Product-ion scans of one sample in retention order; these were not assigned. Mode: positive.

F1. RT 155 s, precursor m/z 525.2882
over 50%: 525.2861
up to 15%: 132.9868, 151.0744, 245.1453, 271.1153, 292.8716, 293.0544, 326.1068, 336.0408, 351.0020, 352.9871, 367.0385, 384.0998, 398.0848, 424.9810, 466.9219, 486.1754, 507.1109, 509.0191, 522.1323

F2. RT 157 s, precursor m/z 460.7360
over 50%: 263.1387
15 to 50%: 157.1062, 264.1397
up to 15%: 121.0852, 121.0990, 167.1171, 192.1148, 198.0589, 237.1343, 254.1636, 264.1057, 266.1762, 280.1986, 320.6664, 329.6678, 332.9486, 350.0521, 350.1678, 351.1755, 352.1580, 355.1948, 377.1849, 378.2029, 390.2225, 396.2349, 402.9498, 419.1414, 424.2550, 424.8554, 425.2267, 425.2524, 433.0921

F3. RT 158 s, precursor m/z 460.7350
over 50%: 263.1407
15 to 50%: 264.1518, 451.7372
up to 15%: 120.0806, 160.0766, 166.0865, 166.1312, 223.0891, 262.1533, 263.1081, 264.8925, 266.0247, 269.1105, 286.1924, 287.1458, 290.9136, 313.1237, 318.1653, 331.1551, 350.1753, 355.1906, 364.7035, 368.8793, 371.8037, 373.0108, 378.1976, 378.6922, 379.2104, 379.7065, 381.2154, 392.8887, 413.0881, 424.2360, 443.2064, 452.2292, 453.2688

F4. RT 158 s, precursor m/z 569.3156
over 50%: 569.3142
up to 15%: 172.0103, 187.0680, 326.7378, 340.9334, 341.0886, 343.1595, 356.8585, 365.1337, 375.1418, 400.1750, 419.1085, 428.2623, 438.2832, 455.9989, 460.9890, 474.2706, 488.9452, 520.7801, 523.0031, 526.1890, 535.7935, 538.2191, 543.3043, 553.2648, 556.9084

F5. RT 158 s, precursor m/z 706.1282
over 50%: 644.0084
15 to 50%: 201.1282
up to 15%: 138.0502, 173.1503, 184.0599, 186.0830, 202.1240, 208.1037, 219.1412, 228.1329, 242.8826, 299.1822, 391.8997, 396.9145, 428.2552, 448.2440, 456.7509, 489.9224, 496.9388, 519.7869, 520.8593, 524.2838, 558.9054, 575.2181, 587.3359, 595.3202, 595.6413, 618.8263, 621.3248, 643.9245, 645.0096, 646.0455, 648.7521, 668.3762, 685.2152, 704.3686

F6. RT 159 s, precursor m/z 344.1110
over 50%: 344.1080
up to 15%: 150.0235, 178.0277, 180.0104, 196.9384, 238.0850, 246.1456, 270.0612, 270.0962, 271.1089, 273.1267, 278.0974, 281.1185, 282.1480, 284.2589, 284.9473, 285.0517, 286.1322, 294.0876, 296.0553, 296.1049, 311.0777, 312.1284, 321.9995, 329.0818

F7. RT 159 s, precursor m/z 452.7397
over 50%: 263.1374
15 to 50%: 237.1335, 347.1936, 350.1696
up to 15%: 195.0781, 207.1138, 209.1376, 239.0476, 251.0223, 254.1665, 263.0464, 264.1415, 274.1522, 276.0796, 290.1637, 313.1778, 318.1320, 321.6696, 351.0833, 357.0601, 360.0391, 361.1752, 380.2378, 388.9523, 416.2160, 425.2519, 443.7302, 451.2206

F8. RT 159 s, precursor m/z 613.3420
over 50%: 613.3410
up to 15%: 306.1192, 346.9948, 365.1946, 378.0619, 380.1763, 392.0315, 418.1167, 418.9065, 424.8609, 438.0361, 457.0728, 468.0050, 470.7296, 471.1926, 492.9398, 510.7777, 517.8553, 556.1062, 557.1152, 564.2303, 581.7904, 611.3975

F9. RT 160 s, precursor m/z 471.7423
over 50%: 86.0940, 132.1009
15 to 50%: 159.0911, 296.1568, 324.1434
up to 15%: 93.0311, 169.0690, 181.0760, 201.1163, 217.1000, 236.9647, 245.1870, 271.0742, 281.1220, 289.0757, 289.1133, 297.1221, 307.0354, 325.1566, 349.1593, 349.6570, 367.1627, 371.1638, 383.1921, 385.1485, 390.0437, 393.0968, 397.1769, 406.1922, 424.9946, 435.0251, 435.1795, 453.3130, 456.6960, 457.2133

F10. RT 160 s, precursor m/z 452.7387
over 50%: 263.1400
15 to 50%: 264.1440, 370.2039, 452.7383
up to 15%: 94.0335, 106.1189, 120.0788, 157.0970, 181.0218, 210.0403, 210.1046, 210.9351, 237.1283, 246.1622, 263.0913, 265.1409, 273.1366, 299.0768, 299.1671, 312.6768, 321.6760, 322.1686, 347.6964, 350.1713, 351.1756, 361.1958, 361.6931, 362.1923, 398.2099, 404.2181, 415.2380, 436.3282, 440.2295, 443.6829, 443.7399, 445.2380

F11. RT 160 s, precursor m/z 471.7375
over 50%: 86.0946
15 to 50%: 132.0995, 245.1889, 296.1525, 324.1475
up to 15%: 110.0700, 159.0919, 169.9924, 175.0318, 234.9318, 262.0902, 272.0349, 274.1654, 275.1061, 278.1284, 279.1192, 291.1639, 297.1581, 301.1222, 316.1277, 326.1627, 335.1804, 341.1510, 346.0069, 383.0572, 383.1866, 385.1404, 387.8842, 392.1993, 397.1840, 398.1843, 406.6914, 453.1792, 456.7004, 457.2055

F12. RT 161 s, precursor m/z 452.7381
over 50%: 263.1416
15 to 50%: 264.1452, 361.1966, 370.1982, 452.7344
up to 15%: 112.0854, 120.0816, 121.0837, 140.0704, 172.0689, 185.1056, 231.1699, 235.0684, 237.1352, 254.1630, 262.1518, 277.0398, 285.1648, 312.6674, 322.1719, 344.1748, 347.1932, 348.2160, 350.1712, 351.2146, 355.6950, 361.7024, 371.1594, 372.2368, 380.2461, 390.1843, 408.2405, 416.2286, 443.7375, 444.2347

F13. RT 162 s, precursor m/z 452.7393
over 50%: 263.1399
15 to 50%: 264.1422, 371.1659, 452.7402
up to 15%: 120.0803, 124.0862, 157.0943, 185.0925, 195.1107, 200.0366, 235.1210, 269.1442, 275.1241, 282.1201, 286.0726, 306.1536, 308.9315, 313.0583, 319.1848, 341.0867, 347.7007, 350.1679, 355.1896, 370.2104, 383.0264, 389.9732, 392.0295, 399.2131, 408.2339, 424.0121, 425.2513, 427.5113, 444.2426

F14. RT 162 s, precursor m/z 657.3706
over 50%: 657.3644
up to 15%: 110.0731, 131.0788, 134.9952, 198.0509, 232.8405, 238.8119, 300.1965, 301.1180, 452.0388, 454.9804, 462.9099, 481.0738, 482.8076, 501.1470, 506.8438, 519.0204, 532.7297, 534.8265, 534.9706, 535.8504, 543.0543, 550.5000, 559.1882, 559.3036, 562.9525, 567.0291, 569.1099, 595.8635, 596.8768, 612.9408, 637.3978, 651.6102

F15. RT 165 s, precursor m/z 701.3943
over 50%: 644.0123, 701.3915
up to 15%: 231.0271, 239.9989, 274.9417, 309.9685, 323.0036, 364.1571, 367.0114, 380.8855, 392.0827, 426.9533, 475.7496, 486.9534, 520.2747, 523.8472, 526.9874, 552.1412, 579.9220, 592.2547, 617.1059, 622.0320, 643.8985, 645.0143, 646.0885, 652.9119, 669.9415, 696.4767

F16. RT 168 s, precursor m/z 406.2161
over 50%: 406.2162
up to 15%: 134.0911, 220.0327, 247.0650, 290.0471, 294.0043, 296.9801, 309.1759, 341.1611, 342.8840, 344.9839, 357.0387, 365.0046, 366.9602

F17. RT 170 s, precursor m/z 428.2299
over 50%: 428.2253
up to 15%: 89.0586, 97.0286, 189.1255, 201.0626, 204.0005, 205.0375, 209.0759, 220.0461, 239.0397, 264.8678, 283.1254, 299.1279, 305.0637, 322.9974, 335.3444, 347.0676, 350.0890, 363.1009, 368.1062, 385.6772, 388.9202, 407.0894, 410.2049, 426.2446

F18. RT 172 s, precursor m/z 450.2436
over 50%: 450.2421
up to 15%: 80.9471, 152.9314, 190.9937, 197.0051, 261.1064, 269.0424, 276.1320, 276.1596, 285.1874, 303.1698, 322.9319, 330.8058, 338.1970, 347.9058, 354.8806, 375.2196, 387.0445, 425.7205, 431.2007

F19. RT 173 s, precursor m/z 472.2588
over 50%: 472.2555
up to 15%: 140.0658, 180.0499, 190.9309, 246.0701, 248.0604, 258.0771, 260.1550, 265.9305, 266.0078, 269.0322, 294.1773, 298.1738, 334.9473, 339.9707, 345.1633, 350.9203, 368.0815, 375.0077, 376.8917, 379.1190, 410.8666, 411.4364, 415.0313, 422.1328, 431.1553, 456.2079, 469.2588

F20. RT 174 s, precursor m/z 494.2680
over 50%: 494.2654
up to 15%: 144.0770, 156.0751, 172.9503, 207.0652, 207.9403, 210.9054, 215.0648, 239.0338, 263.0892, 316.9005, 320.1339, 323.1279, 324.8686, 345.9997, 360.1866, 372.8145, 408.9178, 453.1339, 471.0589, 483.9434, 491.2746

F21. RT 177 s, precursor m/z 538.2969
over 50%: 538.2963
up to 15%: 127.0879, 133.0868, 134.9953, 144.0774, 183.0775, 190.1737, 246.9261, 277.0468, 283.2116, 284.9956, 307.1471, 329.1367, 331.2256, 376.9891, 384.2080, 390.8338, 391.2386, 393.0668, 409.0929, 410.0743, 414.9330, 427.0963, 452.1557, 469.9094, 494.0457, 494.9683, 510.1806, 524.0967, 529.8381, 535.2703

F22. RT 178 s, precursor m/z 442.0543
over 50%: 182.0639
15 to 50%: 151.1016
up to 15%: 87.0395, 136.0782, 162.0779, 183.0673, 184.0323, 192.9220, 195.1537, 199.0636, 210.1154, 218.0774, 269.1279, 280.0699, 282.1272, 283.1241, 297.1019, 297.1546, 298.1489, 299.1064, 309.0549, 323.1028, 343.8269, 362.1078, 364.0843, 377.9972, 389.0995

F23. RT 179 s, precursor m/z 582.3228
over 50%: 582.3262
15 to 50%: 577.0583
up to 15%: 133.0834, 144.0779, 171.1173, 195.1231, 196.9509, 213.1250, 225.1728, 242.9495, 244.1222, 282.9486, 290.0797, 299.1410, 340.9618, 376.7835, 401.1693, 466.8678, 471.9479, 475.5060, 477.0277, 480.2326, 483.1547, 487.2333, 499.0695, 505.1233, 510.9724, 524.8826, 537.1359, 537.2288, 538.2141, 557.9860, 558.0182, 560.0276, 570.2654, 579.8120

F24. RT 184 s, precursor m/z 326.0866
over 50%: 326.0896
15 to 50%: 291.1187
up to 15%: 158.9947, 174.0891, 241.0801, 246.0195, 255.0748, 267.1057, 268.0559, 270.0912, 285.0657, 292.1194, 311.1142, 324.1920

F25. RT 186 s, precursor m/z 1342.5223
over 50%: 138.0542, 168.0665, 204.0852, 274.0939, 366.1380, 657.2401
15 to 50%: 186.0794, 256.0787, 292.0996, 367.1349, 629.7733, 658.2480, 950.8669, 1106.8694, 1174.5001, 1289.9429, 1297.9037, 1308.0928, 1314.4340, 1316.0590, 1330.4658, 1330.9998, 1333.1089, 1335.1404, 1338.2423, 1338.6327, 1338.8420, 1340.0945

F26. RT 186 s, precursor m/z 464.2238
over 50%: 464.2175
15 to 50%: 203.0744, 289.1649, 297.1276
up to 15%: 80.9442, 89.0538, 134.0601, 141.0191, 184.9270, 225.1027, 226.1077, 242.9082, 253.1432, 261.1198, 271.2046, 288.1362, 288.1641, 289.2168, 298.1254, 302.1122, 317.1490, 321.1310, 323.1674, 331.1651, 336.0589, 336.1893, 337.2503, 376.2068, 378.1408, 386.1878, 386.8524, 404.1925, 405.1993, 411.0201, 412.2942, 422.1779

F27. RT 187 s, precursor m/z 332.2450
over 50%: 332.2459
up to 15%: 137.0097, 138.9103, 144.1024, 153.1300, 175.1117, 215.1120, 223.1187, 227.0982, 228.0743, 241.0977, 265.0757, 269.0138, 269.0378, 270.9554, 276.0263, 285.0534, 288.9304, 290.1286, 311.1705, 315.1348

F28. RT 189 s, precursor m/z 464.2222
over 50%: 464.2201
15 to 50%: 297.1276
up to 15%: 134.0915, 141.9531, 159.1162, 162.0777, 166.0828, 175.1430, 225.1000, 238.1037, 269.1885, 288.1606, 299.1364, 313.1265, 318.1643, 327.1304, 336.9155, 342.0009, 344.9341, 359.0700, 376.1663, 384.1436, 400.0605, 402.0766, 404.1747, 404.9466, 407.0530, 441.0054, 462.0901

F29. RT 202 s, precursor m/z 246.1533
over 50%: 246.1555
15 to 50%: 142.1618, 229.1249
up to 15%: 86.9913, 88.0327, 121.0991, 124.0857, 140.9929, 143.1637, 164.9708, 167.0364, 200.1499, 201.1559, 202.2198, 227.1354, 230.1007

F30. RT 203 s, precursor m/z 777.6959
over 50%: 731.6847
15 to 50%: 136.0763, 732.6804, 777.6904
up to 15%: 120.0824, 127.0870, 141.0633, 142.9172, 159.0832, 203.1268, 244.9685, 270.1411, 279.1819, 338.9463, 407.1625, 414.7493, 436.8084, 449.2357, 453.7011, 460.8630, 473.2588, 497.2094, 616.2956, 618.8067, 626.1082, 644.3071, 647.1848, 711.4438, 721.4144, 759.9013, 760.7336, 767.4357, 773.9107

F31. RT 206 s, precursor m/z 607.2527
over 50%: 607.2609
up to 15%: 82.8923, 145.0346, 185.1371, 186.0777, 216.9601, 229.0179, 257.2142, 260.9077, 263.1808, 277.1270, 286.8459, 290.0960, 301.1654, 302.1554, 304.1873, 307.0992, 310.0350, 310.1409, 311.1390, 322.1125, 390.0249, 395.2236, 403.0792, 410.1878, 421.0814, 426.1640, 466.0031, 470.2508, 471.2634, 474.0954, 508.2137, 576.7135, 579.1995, 593.2183, 605.3302

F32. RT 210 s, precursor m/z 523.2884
over 50%: 347.2558
15 to 50%: 348.2609, 486.2658, 488.2619
up to 15%: 203.1784, 217.1422, 217.2762, 226.9664, 275.0196, 294.1787, 294.2840, 299.1448, 306.1372, 345.2418, 346.9998, 349.2633, 375.0944, 398.1249, 411.0986, 425.7454, 461.1860, 481.2397, 481.5609, 482.2635, 492.7757, 504.2729, 505.2871, 521.2749

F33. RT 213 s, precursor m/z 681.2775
over 50%: 299.1406
15 to 50%: 300.1485, 429.1669, 629.6024
up to 15%: 150.0559, 162.0547, 173.1324, 191.9958, 199.1223, 226.9419, 230.1153, 232.1484, 237.0949, 249.1045, 257.1330, 281.1396, 282.2961, 330.8543, 338.9966, 341.1508, 342.2233, 369.1504, 383.1996, 428.1507, 428.1866, 530.1860, 539.5226, 543.9539, 571.2201, 590.1705, 622.0428, 638.2433, 649.2677, 650.2623, 678.2718, 681.2691

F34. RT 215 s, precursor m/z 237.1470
over 50%: 237.1478
up to 15%: 191.0987, 216.9346, 233.0746

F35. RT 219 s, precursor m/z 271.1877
over 50%: 271.1910
up to 15%: 83.0221, 113.0967, 123.0717, 149.0943, 149.1314, 185.0686, 192.9902, 215.1803, 225.1851, 234.1849, 237.0966, 252.0958, 253.1528, 253.1822, 255.1460, 256.2645, 264.9944

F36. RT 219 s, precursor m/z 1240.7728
over 50%: 288.1541, 1240.7738
15 to 50%: 169.0952, 270.1480, 274.0908, 399.1896, 832.8795, 1033.5624, 1086.2809, 1150.6632, 1199.0844, 1223.2545, 1231.0225
up to 15%: 441.2083, 1109.6313, 1200.6600, 1222.8440, 1224.0669, 1236.8232, 1236.9303

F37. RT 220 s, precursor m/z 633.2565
over 50%: 633.2551
15 to 50%: 299.1385, 427.1541
up to 15%: 193.0673, 200.0728, 205.0992, 215.0797, 227.1192, 240.1314, 255.1086, 256.1206, 271.1089, 281.0972, 281.1267, 283.1053, 284.1096, 285.1194, 286.1324, 287.1442, 300.1404, 301.1157, 303.0420, 319.1441, 327.0949, 327.1413, 328.0982, 395.1645, 411.1367, 427.0829, 429.1666, 430.1725, 478.2232, 552.2422, 573.2261, 615.2373, 616.2599

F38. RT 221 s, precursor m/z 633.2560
over 50%: 633.2563
15 to 50%: 299.1407
up to 15%: 185.1101, 205.0989, 217.0814, 227.1212, 255.1189, 264.1254, 269.1284, 300.1447, 301.1295, 301.1496, 302.1171, 307.1346, 316.1291, 327.1389, 328.1081, 335.1175, 355.1705, 363.1180, 383.1602, 399.1615, 411.1615, 411.9849, 427.1650, 429.0917, 429.1670, 431.1683, 459.1900, 459.3372, 494.6746, 515.2140, 556.2237, 562.1862, 581.2286, 615.2498

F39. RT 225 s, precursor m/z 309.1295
over 50%: 309.1317
up to 15%: 192.1422, 222.0970, 307.1896, 307.2710

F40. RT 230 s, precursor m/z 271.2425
over 50%: 210.1215
15 to 50%: 189.1661, 209.1187, 252.1321, 271.2452
up to 15%: 133.1008, 140.0343, 154.0724, 155.0607, 162.1391, 165.0905, 167.0592, 188.0706, 201.1666, 212.1147, 212.7956, 213.0290, 215.1740, 251.1313

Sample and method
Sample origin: Homo sapiens
MS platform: maXis
Preparation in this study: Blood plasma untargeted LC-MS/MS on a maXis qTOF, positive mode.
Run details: treatment: probe drugs (omeprazole, dextromethorphan, caffeine, midazolam); time: 060 min after dosing; method: LC-MS/MS positive mode maXis; clinical group: after antibiotics; material: blood plasma
Project: INN - Drug Metabolism Blood
